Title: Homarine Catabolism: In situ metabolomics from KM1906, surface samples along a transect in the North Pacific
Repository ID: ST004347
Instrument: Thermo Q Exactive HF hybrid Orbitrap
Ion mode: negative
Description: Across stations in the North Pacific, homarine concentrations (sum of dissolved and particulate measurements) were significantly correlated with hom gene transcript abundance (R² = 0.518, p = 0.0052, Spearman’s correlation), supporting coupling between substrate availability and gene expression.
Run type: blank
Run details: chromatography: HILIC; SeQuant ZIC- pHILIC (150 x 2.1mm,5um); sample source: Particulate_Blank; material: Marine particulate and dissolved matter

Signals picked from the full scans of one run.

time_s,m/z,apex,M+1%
231,185.012,1.6e5,-
231,369.301,5.3e4,-
232,61.998,1.7e5,-
232,87.008,8.8e4,-
232,136.051,8.2e4,-
233,227.057,8.8e4,-
233,107.024,6.0e4,-
234,143.107,3.1e5,-
234,276.932,1.1e5,-
234,143.070,7.4e4,-
234,285.271,5.7e4,-
234,219.175,5.6e4,-
235,74.990,6.6e4,-
235,326.188,6.0e4,-
235,134.972,5.2e4,-
235,277.145,5.0e4,-
236,178.026,1.2e5,-
236,122.966,6.5e4,-
237,210.931,1.8e5,-
237,128.034,6.2e4,-
238,298.914,6.1e4,-
238,114.935,2.2e5,-
238,105.045,1.1e5,-
238,187.061,6.2e4,-
239,139.006,9.0e4,-
239,165.018,6.5e4,-
240,138.940,6.7e4,-
240,117.928,5.0e4,-
241,257.239,4.6e4,-
242,164.001,1.0e5,-
242,76.990,7.6e4,-
243,109.040,4.3e5,-
243,107.035,3.8e5,-
243,91.029,3.2e5,-
243,82.040,3.0e5,-
243,132.056,2.8e5,-
243,92.024,2.0e5,-
243,68.013,1.8e5,-
243,134.035,1.4e5,-
243,111.055,1.2e5,-
243,110.035,1.1e5,-
243,148.051,9.8e4,-
243,150.085,9.4e4,-
243,114.019,9.4e4,-
243,95.024,9.1e4,-
243,88.039,7.4e4,-
243,111.019,7.0e4,-
243,106.980,5.8e4,-
243,158.016,5.0e4,-
244,61.001,2.0e5,-
244,292.192,7.5e4,-
245,74.993,2.9e5,-
245,140.009,7.7e4,-
246,61.017,2.7e5,-
246,212.018,1.4e5,-
248,61.115,1.5e5,-
248,82.029,1.5e5,-
248,212.876,1.4e5,-
248,155.946,7.6e4,-
248,165.018,7.5e4,-
248,115.003,6.3e4,-
248,140.965,5.3e4,-
248,75.993,5.3e4,-
249,235.121,2.8e5,-
249,123.901,9.6e4,-
249,112.998,7.5e4,-
249,93.019,5.5e4,-
250,141.000,2.9e5,-
250,227.064,9.2e4,-
250,156.943,5.9e4,-
250,122.966,5.3e4,-
250,73.028,4.1e5,-
250,164.034,6.1e4,-
251,297.153,1.4e5,-
251,195.082,1.0e5,-
251,158.126,6.2e4,-
251,123.970,5.0e4,-
252,74.993,2.9e5,-
252,265.148,7.5e4,-
252,195.905,7.2e4,-
252,276.932,5.7e4,-
253,128.034,5.8e4,-
254,241.217,8.0e4,-
254,157.011,7.7e4,-
255,61.017,1.4e5,-
256,123.055,1.4e5,-
256,265.157,6.2e4,-
257,86.024,1.5e5,-
258,61.001,2.7e5,-
258,213.012,1.1e5,-
259,261.096,3.3e5,-
260,68.013,1.0e5,-
260,100.039,6.1e4,-
260,72.992,5.9e4,-
261,236.952,8.5e4,-
261,146.024,7.5e4,-
261,157.086,6.2e4,-
262,314.930,8.5e4,-
262,315.928,5.8e4,-
263,114.935,2.0e5,-
263,212.133,1.3e5,-
263,195.082,7.9e4,-
263,474.286,7.7e4,-
263,111.936,6.3e4,-
264,117.018,7.5e4,-
266,337.330,7.7e4,-
266,171.102,5.5e4,-
267,147.962,1.1e5,-
267,211.952,1.0e5,-
267,339.927,9.4e4,-
267,62.991,8.8e4,-
268,120.056,6.5e4,-
269,123.995,5.8e4,-
270,212.943,1.4e5,-
271,219.175,6.4e4,-
271,94.930,6.2e4,-
272,164.963,5.7e4,-
272,63.991,4.3e5,-
272,61.001,1.7e5,-
272,471.943,1.1e5,-
273,139.031,1.7e5,-
274,61.017,3.7e5,-
274,212.236,1.7e5,-
274,61.961,1.7e5,-
274,62.013,1.2e5,-
274,128.034,7.1e4,-
274,62.114,5.3e4,-
274,122.966,4.6e4,-
275,300.979,3.2e5,-
275,227.058,7.7e4,-
275,158.126,6.9e4,-
275,188.093,6.1e4,-
276,82.040,3.1e5,-
276,91.029,3.1e5,-
276,132.056,2.8e5,-
276,123.055,1.3e5,-
276,71.013,1.2e5,-
276,114.019,7.9e4,-
276,173.082,7.9e4,-
277,314.930,6.7e4,-
279,157.011,8.8e4,-
280,212.132,1.6e5,-
280,474.286,6.6e4,-
280,101.023,6.6e4,-
281,134.046,1.3e5,-
281,61.017,9.9e4,-
281,68.024,8.7e4,-
281,238.127,5.9e4,-
281,76.990,5.3e4,-
282,219.087,8.1e4,-
283,74.993,2.9e5,-
283,129.091,1.5e5,-
283,227.063,1.1e5,-
283,96.008,6.0e4,-
284,171.102,7.7e4,-
284,157.086,6.5e4,-
284,109.040,4.0e5,-
284,82.040,3.1e5,-
284,145.051,2.8e5,-
284,65.013,2.3e5,-
284,65.997,1.9e5,-
284,68.013,1.8e5,-
284,134.035,1.7e5,-
284,123.055,1.6e5,-
284,136.051,1.6e5,-
284,121.051,1.3e5,-
284,105.045,9.5e4,-
284,95.024,9.4e4,-
284,112.998,8.3e4,-
285,248.080,9.2e4,-
285,88.039,6.9e4,-
286,82.029,1.6e5,-
286,135.097,9.9e4,-
286,169.097,9.9e4,-
286,165.018,7.6e4,-
286,117.055,6.1e4,-
287,91.021,3.2e5,-
287,92.049,2.1e5,-
287,115.003,5.7e4,-
288,198.954,1.1e5,-
288,285.271,7.4e4,-
288,103.039,6.5e4,-
288,96.969,6.4e4,-
289,336.327,2.9e5,-
289,146.024,7.4e4,-
289,237.950,6.9e4,-
289,123.901,5.9e4,-
290,313.931,3.9e5,-
290,391.908,8.0e4,-
291,96.008,7.5e4,-
291,283.630,6.0e4,-
292,265.157,7.4e4,-
293,148.051,1.1e5,-
293,151.039,5.8e4,-
294,180.094,3.3e5,-
294,178.080,1.7e5,-
294,312.172,6.5e4,-
295,93.000,4.1e5,-
295,109.040,4.2e5,-
295,107.035,3.4e5,-
